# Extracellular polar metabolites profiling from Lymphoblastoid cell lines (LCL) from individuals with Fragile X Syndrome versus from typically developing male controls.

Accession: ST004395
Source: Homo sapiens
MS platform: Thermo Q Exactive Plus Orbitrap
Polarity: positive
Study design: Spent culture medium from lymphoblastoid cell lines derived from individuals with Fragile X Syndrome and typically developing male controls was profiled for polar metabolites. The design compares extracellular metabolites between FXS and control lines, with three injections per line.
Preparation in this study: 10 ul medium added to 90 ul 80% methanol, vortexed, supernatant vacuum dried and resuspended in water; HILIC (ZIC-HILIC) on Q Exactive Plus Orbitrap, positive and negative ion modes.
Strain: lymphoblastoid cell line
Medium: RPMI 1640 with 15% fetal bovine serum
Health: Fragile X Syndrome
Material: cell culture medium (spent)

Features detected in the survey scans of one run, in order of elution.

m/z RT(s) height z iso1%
133.099 344 4.2e5 - -
307.043 344 3.6e5 - -
317.064 344 3.4e5 - -
206.127 344 1.5e5 - -
97.056 344 9.2e4 - -
85.029 346 2.8e5 - -
321.111 346 1.9e5 - -
303.056 346 1.9e5 - -
339.045 346 1.7e5 - -
412.156 346 1.5e5 - -
269.088 346 1.4e5 - -
360.085 346 1.1e5 - -
271.072 346 8.6e4 - -
85.085 346 8.3e4 - -
273.938 346 7.7e4 - -
236.073 346 7.3e4 - -
82.066 347 2.2e5 - -
86.101 347 2.0e5 - -
174.112 347 1.5e5 - -
337.072 349 3.7e5 - -
385.101 349 1.1e5 - -
324.140 349 1.0e5 - -
357.002 350 2.2e5 - -
203.014 350 1.7e5 - -
359.054 350 1.3e5 - -
273.121 351 3.3e5 - -
176.139 351 1.9e5 - -
288.191 351 1.8e5 - -
320.298 351 1.3e5 - -
312.110 351 8.7e4 - -
151.058 353 1.9e5 - -
155.054 353 1.7e5 - -
158.040 353 1.6e5 - -
379.005 353 9.8e4 - -
144.081 354 2.3e5 - -
132.081 354 2.1e5 - -
262.128 354 1.8e5 - -
198.017 354 1.4e5 - -
432.049 354 1.2e5 - -
210.196 354 9.8e4 - -
